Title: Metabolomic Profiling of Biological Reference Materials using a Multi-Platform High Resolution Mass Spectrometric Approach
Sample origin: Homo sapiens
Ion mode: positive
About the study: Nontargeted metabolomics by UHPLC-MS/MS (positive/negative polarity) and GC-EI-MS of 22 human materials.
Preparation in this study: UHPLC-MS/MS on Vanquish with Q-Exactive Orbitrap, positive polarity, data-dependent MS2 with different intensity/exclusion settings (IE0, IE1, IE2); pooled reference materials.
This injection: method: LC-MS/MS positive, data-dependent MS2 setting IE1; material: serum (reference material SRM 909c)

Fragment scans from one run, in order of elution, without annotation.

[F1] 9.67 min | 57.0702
dominant [50-100%]:
53.0026

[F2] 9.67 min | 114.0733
dominant [50-100%]:
72.9372 90.9477 91.0574
intermediate [15-50%]:
73.0468 108.9583
minor [0-15%]:
55.0546 55.9346 68.0496 69.0700 71.0292 72.0808 79.0210 80.0345 81.0002 86.0599 86.0713 93.0367 104.0819 109.0681

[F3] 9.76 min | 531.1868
dominant [50-100%]:
232.0503 282.1026 285.0529 300.1127
intermediate [15-50%]:
303.0639 372.0982
minor [0-15%]:
55.9347 64.9784 90.9480 186.0450 188.9954 189.9675 202.0153 203.0481 211.0153 214.0403 226.1122 229.0266 230.0113 231.0423 241.0269 257.0224 258.0314 259.0394 318.1252 345.1109

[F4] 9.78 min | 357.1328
dominant [50-100%]:
234.0647
intermediate [15-50%]:
216.0542 357.1330
minor [0-15%]:
56.9650 69.0481 86.0965 92.0770 92.0823 98.0601 190.0750 198.0435 208.0851 214.7672 252.0743 257.0776 276.1116 283.1342 301.1441 329.1386 347.1500

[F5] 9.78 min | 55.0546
dominant [50-100%]:
55.0546
intermediate [15-50%]:
53.0026 53.0389
minor [0-15%]:
51.0233 51.2098

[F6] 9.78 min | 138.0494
dominant [50-100%]:
55.9347 91.1132 128.9508
intermediate [15-50%]:
88.9685
minor [0-15%]:
67.0541 70.9579 80.9553 82.0733 96.0888 106.9793 110.0602 114.9707 121.0283

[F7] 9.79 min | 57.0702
dominant [50-100%]:
53.0026

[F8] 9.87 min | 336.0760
dominant [50-100%]:
264.1229 336.0761
minor [0-15%]:
51.0141 51.0242 58.0653 59.0707 59.0731 60.0811 73.0285 89.0231 104.1070 105.0335 106.9895 161.0596 177.0539 197.0357 205.0493 210.0048 236.1282 241.0263 277.0049 315.7023 318.1796

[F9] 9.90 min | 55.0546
dominant [50-100%]:
55.0546
intermediate [15-50%]:
53.0026 53.0389
minor [0-15%]:
51.0233 52.1047

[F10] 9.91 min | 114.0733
dominant [50-100%]:
72.9371 90.9477 91.0573
intermediate [15-50%]:
73.0468 108.9583
minor [0-15%]:
55.0546 55.9346 62.9899 68.0496 69.0700 71.0290 72.0809 79.0211 81.0004 86.0601 86.0713 93.0367 104.0818 109.0680

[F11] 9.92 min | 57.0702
dominant [50-100%]:
53.0026
intermediate [15-50%]:
55.0548

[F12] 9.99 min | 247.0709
dominant [50-100%]:
158.0600 202.0498
intermediate [15-50%]:
173.0708 174.0550 175.0862 201.0426
minor [0-15%]:
65.9907 70.0652 96.1203 128.0500 130.0650 132.0441 146.9953 157.0764 166.0737 201.0658 214.9845 219.0755 224.0221

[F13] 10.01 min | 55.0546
dominant [50-100%]:
55.0546
intermediate [15-50%]:
53.0026 53.0389
minor [0-15%]:
51.0233

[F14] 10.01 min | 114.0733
dominant [50-100%]:
72.9371 90.9476 91.0573
intermediate [15-50%]:
73.0468 108.9583
minor [0-15%]:
55.0545 55.9347 62.9898 68.0495 69.0699 72.0444 72.0808 79.0210 81.0001 86.0600 86.0711 93.0366 104.0816 109.0679

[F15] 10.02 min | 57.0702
dominant [50-100%]:
53.0025

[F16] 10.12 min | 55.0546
dominant [50-100%]:
55.0546
intermediate [15-50%]:
53.0026 53.0390
minor [0-15%]:
51.0232 52.2980

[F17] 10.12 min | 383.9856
dominant [50-100%]:
249.0635 383.9856
intermediate [15-50%]:
251.0605 365.9752
minor [0-15%]:
84.0680 142.0724 146.0481 147.0551 184.0203 212.0125 214.0083 231.0531 233.0499 279.3116 284.0329 286.0293 294.0405 296.0376 312.0514 314.0488 316.0224 318.0194 329.9989 331.0075 348.0087 349.0167 358.3161

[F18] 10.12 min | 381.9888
dominant [50-100%]:
249.0634 381.9887
intermediate [15-50%]:
363.9784
minor [0-15%]:
84.0680 147.0560 182.0256 212.0118 231.0528 266.0204 284.0326 294.0402 312.0505 316.0216 328.0005 329.0094 346.0115 347.0192

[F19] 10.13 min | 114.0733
dominant [50-100%]:
72.9371 90.9476 91.0573
intermediate [15-50%]:
73.0468 108.9583
minor [0-15%]:
55.0545 61.0106 62.9899 68.0496 69.0699 71.0291 72.0808 75.0259 79.0210 80.0340 81.0001 86.0599 86.0714 93.0368 104.0818 109.0680

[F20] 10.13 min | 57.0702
dominant [50-100%]:
53.0025

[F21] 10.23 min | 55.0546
dominant [50-100%]:
55.0546
intermediate [15-50%]:
53.0026 53.0389
minor [0-15%]:
51.0232

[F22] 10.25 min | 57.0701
dominant [50-100%]:
53.0025

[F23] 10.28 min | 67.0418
dominant [50-100%]:
65.0387
intermediate [15-50%]:
53.0025 55.5650
minor [0-15%]:
50.9345

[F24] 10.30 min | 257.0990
dominant [50-100%]:
213.9400 257.0989
intermediate [15-50%]:
178.9715
minor [0-15%]:
59.0658 135.1624 152.1584 176.9742 193.7953 198.0322 211.9246 239.9187

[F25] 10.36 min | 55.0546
dominant [50-100%]:
55.0546
intermediate [15-50%]:
53.0026 53.0390
minor [0-15%]:
51.0233

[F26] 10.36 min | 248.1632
dominant [50-100%]:
184.0733
minor [0-15%]:
69.0699 86.0965 225.0424 238.2173 248.1636

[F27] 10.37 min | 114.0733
dominant [50-100%]:
72.9371 90.9476 91.0573
intermediate [15-50%]:
73.0468
minor [0-15%]:
55.0546 68.0496 69.0699 71.0291 72.0445 72.0809 75.0261 79.0211 81.0003 86.0599 86.0710 91.0011 93.0367 104.0818 108.9583

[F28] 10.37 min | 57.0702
dominant [50-100%]:
53.0026

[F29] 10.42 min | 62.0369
dominant [50-100%]:
62.0369
minor [0-15%]:
59.5213 59.9835

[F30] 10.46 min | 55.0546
dominant [50-100%]:
55.0546
intermediate [15-50%]:
53.0025 53.0389
minor [0-15%]:
51.0233

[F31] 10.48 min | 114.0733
dominant [50-100%]:
72.9371 91.0573
intermediate [15-50%]:
73.0468 90.9477
minor [0-15%]:
55.0545 55.9346 62.9898 68.0495 69.0701 71.0292 72.0444 72.0808 75.0261 79.0209 80.0343 81.0003 86.0599 86.0713 93.0366 108.9583 109.0681

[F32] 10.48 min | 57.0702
dominant [50-100%]:
53.0026

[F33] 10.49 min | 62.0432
dominant [50-100%]:
62.0432
minor [0-15%]:
50.4589 59.5213

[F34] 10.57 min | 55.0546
dominant [50-100%]:
55.0546
intermediate [15-50%]:
53.0026 53.0390
minor [0-15%]:
51.0233

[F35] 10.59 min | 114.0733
dominant [50-100%]:
72.9372 91.0574
intermediate [15-50%]:
73.0468 90.9477
minor [0-15%]:
55.0545 62.9899 68.0495 69.0700 71.0292 72.0809 75.0261 79.0208 80.0344 81.0003 86.0713 91.0009 93.0366 95.0158 104.0819 108.9582 109.0680

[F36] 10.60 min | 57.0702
dominant [50-100%]:
53.0026

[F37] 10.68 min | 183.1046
dominant [50-100%]:
113.9637 154.1062
intermediate [15-50%]:
72.9371 131.9742 141.9589 159.9692 183.1041
minor [0-15%]:
50.8958 56.9425 70.0652 81.0697 90.9477 95.0857 98.0604 105.0335 108.9578 118.9673 125.9610 126.0924 139.0956 140.0716 141.0790 141.9835 148.9774 155.0903 165.0909

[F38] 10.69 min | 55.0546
dominant [50-100%]:
55.0546
intermediate [15-50%]:
53.0026 53.0389

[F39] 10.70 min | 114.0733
dominant [50-100%]:
72.9372 91.0574
intermediate [15-50%]:
73.0468 90.9477
minor [0-15%]:
55.0546 55.9347 61.0106 68.0496 69.0699 71.0292 72.0808 79.0209 80.0345 81.0003 86.0601 86.0713 91.0011 93.0368 104.0820 108.9583 109.0679

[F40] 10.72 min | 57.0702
dominant [50-100%]:
53.0025

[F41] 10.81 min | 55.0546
dominant [50-100%]:
55.0546
intermediate [15-50%]:
53.0025 53.0389
minor [0-15%]:
51.0233

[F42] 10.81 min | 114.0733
dominant [50-100%]:
72.9372 91.0574
intermediate [15-50%]:
73.0468 90.9477
minor [0-15%]:
68.0495 69.0700 71.0291 72.0808 75.0259 79.0210 80.0343 81.0004 86.0713 91.0010 93.0366 95.0157 104.0819 108.9583 109.0680

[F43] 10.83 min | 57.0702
dominant [50-100%]:
53.0026

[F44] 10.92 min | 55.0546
dominant [50-100%]:
55.0546
intermediate [15-50%]:
53.0025 53.0389
minor [0-15%]:
51.0234

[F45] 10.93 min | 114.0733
dominant [50-100%]:
72.9371 91.0573
intermediate [15-50%]:
73.0468 90.9477
minor [0-15%]:
55.0545 62.9899 68.0496 69.0699 71.0291 72.0808 75.0261 79.0210 80.0344 81.0003 86.0713 93.0365 96.0889 108.9583 109.0680

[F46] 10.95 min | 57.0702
dominant [50-100%]:
53.0024

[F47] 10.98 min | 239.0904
dominant [50-100%]:
239.0890
intermediate [15-50%]:
197.0809 221.0808
minor [0-15%]:
55.0181 177.0910 179.0702 193.0861 195.1017 203.0702 211.0956

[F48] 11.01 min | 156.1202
dominant [50-100%]:
105.0729
intermediate [15-50%]:
72.9372 113.9635 114.9654 131.9743 132.9760 133.1042
minor [0-15%]:
73.9378 77.0417 81.9485 90.9474 91.9485 132.9586

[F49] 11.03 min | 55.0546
dominant [50-100%]:
55.0545
intermediate [15-50%]:
53.0025 53.0389
minor [0-15%]:
51.0234

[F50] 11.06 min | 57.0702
dominant [50-100%]:
53.0026

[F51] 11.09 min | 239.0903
dominant [50-100%]:
197.0808 221.0807 239.0896
intermediate [15-50%]:
177.0911 179.0702 195.1016
minor [0-15%]:
55.0181 67.0544 71.0491 81.0699 89.0594 95.0858 107.0187 109.0649 119.0853 121.0648 123.0804 151.1119 152.0715 193.0857 203.0703 211.0964 221.0587 221.1520
